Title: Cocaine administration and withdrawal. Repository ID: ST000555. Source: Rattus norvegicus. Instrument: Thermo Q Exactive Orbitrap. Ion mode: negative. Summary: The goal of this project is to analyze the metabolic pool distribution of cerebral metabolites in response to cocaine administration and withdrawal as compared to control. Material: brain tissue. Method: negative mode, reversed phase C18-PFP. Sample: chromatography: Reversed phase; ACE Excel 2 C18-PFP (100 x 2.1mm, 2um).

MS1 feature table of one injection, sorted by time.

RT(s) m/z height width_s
340 975.3 8.3e3 6
341 646.6 4.2e4 3
341 953.3 3.0e4 3
341 993.1 2.7e4 3
341 973.3 2.0e4 3
341 704.2 1.3e4 4
341 608.0 1.2e4 6
341 511.7 1.1e4 2
341 505.6 1.1e4 2
341 411.5 1.1e4 3
341 484.5 1.1e4 8
341 666.1 1.0e4 5
341 434.4 6.6e3 4
341 713.3 6.4e3 3
341 792.5 6.2e3 4
341 984.7 5.4e4 2
341 906.1 4.6e4 2
341 930.4 2.9e4 4
341 790.5 2.5e4 2
341 824.2 1.8e4 3
341 678.0 1.5e4 2
341 802.4 1.5e4 8
341 113.0 1.3e4 6
341 173.0 1.3e4 3
341 991.7 1.2e4 3
341 95.0 1.2e4 6
341 197.1 1.1e4 2
341 731.3 1.0e4 4
341 264.3 9.8e3 5
341 804.6 8.7e3 3
341 749.1 7.8e3 3
341 983.5 7.8e3 4
341 535.8 4.3e4 3
341 905.2 3.0e4 3
341 528.2 2.4e4 3
341 689.5 2.0e4 6
341 968.0 1.5e4 3
341 270.4 1.4e4 7
341 573.9 1.3e4 2
341 531.6 1.1e4 3
341 322.5 8.1e3 5
342 327.4 5.9e4 2
342 535.9 5.7e4 4
342 528.4 2.9e4 4
342 334.5 2.9e4 4
342 328.5 2.8e4 2
342 447.4 2.7e4 4
342 460.4 1.7e4 3
342 651.5 1.7e4 2
342 550.0 1.5e4 3
342 914.3 1.5e4 2
342 267.4 1.5e4 4
342 654.3 1.2e4 3
342 694.6 8.6e3 3
342 369.5 7.6e3 3
342 594.9 6.0e4 4
342 664.0 3.1e4 3
342 966.7 3.0e4 2
342 985.7 2.3e4 3
342 576.8 1.2e4 3
342 762.7 1.1e4 5
342 860.8 1.0e4 4
342 819.5 1.0e4 2
343 633.5 3.9e4 6
343 688.5 3.8e4 3
343 686.2 2.3e4 3
343 915.2 2.3e4 5
343 433.4 1.7e4 4
343 564.3 1.5e4 2
343 680.6 1.4e4 3
343 681.7 1.3e4 4
343 684.0 1.3e4 2
343 921.5 1.2e4 2
343 896.6 1.1e4 2
343 939.4 9.5e3 2
343 492.4 3.3e4 2
343 900.4 3.1e4 2
343 877.4 2.9e4 3
343 449.3 2.4e4 2
343 542.2 2.3e4 4
343 687.2 2.1e4 3
343 902.2 2.1e4 2
343 915.4 1.7e4 9
343 898.5 9.5e3 3
343 693.9 8.2e3 2
343 997.3 3.8e4 2
343 684.6 3.3e4 3
343 685.5 2.7e4 3
343 584.0 2.6e4 2
343 849.6 2.3e4 2
343 523.3 1.8e4 3
343 171.1 1.6e4 3
343 537.4 1.5e4 2
343 544.1 1.4e4 3
343 903.8 9.9e3 2
343 186.9 9.3e3 1
343 951.6 8.8e3 3
343 882.5 8.4e3 5
343 926.7 8.1e3 5
343 494.5 8.1e3 2
344 628.4 2.1e4 3
344 343.1 1.8e4 4
344 981.5 1.7e4 2
344 385.4 1.4e4 2
344 551.9 1.0e4 4
344 386.5 9.9e3 2
344 732.5 9.4e3 2
344 911.8 7.6e3 2
344 368.5 3.7e4 2
344 401.2 1.5e4 2
344 532.4 1.4e4 5
344 233.2 1.3e4 2
344 564.8 8.9e3 2
344 541.2 8.3e3 4
344 223.2 7.4e3 2
344 747.1 6.9e3 2
344 879.7 6.4e3 2
344 419.4 2.2e4 3
344 583.1 1.5e4 5
344 111.0 1.3e4 2
344 483.4 8.4e3 3
344 704.9 7.1e3 2
345 326.6 2.3e4 7
345 352.6 1.8e4 6
345 681.2 1.6e4 6
345 500.3 1.2e4 6
345 577.3 8.9e3 3
345 338.4 7.9e3 2
345 669.4 6.3e3 5
345 275.3 4.3e4 2
345 325.3 4.1e4 5
345 731.8 3.5e4 2
345 592.7 3.4e4 4
345 980.4 3.0e4 4
345 644.0 3.0e4 2
345 543.4 2.9e4 4
345 357.1 2.4e4 3
345 396.4 2.2e4 4
345 257.3 2.0e4 3
345 601.7 1.3e4 6
346 574.0 5.3e4 3
346 348.9 4.5e4 3
346 710.9 4.2e4 3
346 588.3 3.0e4 2
346 536.5 2.6e4 2
346 528.4 2.2e4 2
346 589.2 2.1e4 2
346 578.3 2.0e4 3
346 430.3 1.9e4 2
346 630.2 1.9e4 3
346 701.8 1.8e4 2
346 731.0 1.7e4 2
346 489.4 1.4e4 2
346 615.3 8.4e3 2
346 487.5 8.3e3 4
346 599.2 7.3e3 2
346 997.2 4.7e4 2
346 347.4 3.7e4 13
346 625.8 1.6e4 2
346 499.3 1.5e4 5
346 834.5 1.3e4 2
346 572.4 9.1e3 2
346 653.5 8.8e3 4
347 466.4 5.0e4 3
347 688.0 3.5e4 4
347 227.3 3.5e4 2
347 556.2 3.3e4 4
347 496.4 2.1e4 2
347 583.5 2.0e4 4
347 678.5 1.5e4 8
347 683.1 1.4e4 3
347 321.3 1.1e4 4
347 530.7 7.4e3 3
347 954.5 6.6e3 4
347 564.2 4.9e4 2
347 400.4 3.1e4 3
347 659.2 2.6e4 1
347 367.4 2.5e4 2
347 539.4 2.2e4 4
347 677.4 2.1e4 3
347 501.4 2.0e4 4
347 893.6 1.9e4 4
347 916.1 1.4e4 9
347 498.9 1.3e4 3
347 261.3 1.1e4 2
347 613.4 1.0e4 3
347 567.5 9.9e3 2
347 585.3 9.7e3 2
347 87.0 9.4e3 3
347 668.4 8.2e3 6
347 547.3 8.0e3 3
347 880.3 7.7e3 2
347 515.3 7.4e3 2
347 215.1 7.4e3 4
347 894.0 5.7e4 2
347 895.0 5.4e4 3
347 271.3 5.0e4 2
347 243.2 4.2e4 1
347 657.1 3.8e4 3
347 688.8 3.6e4 4
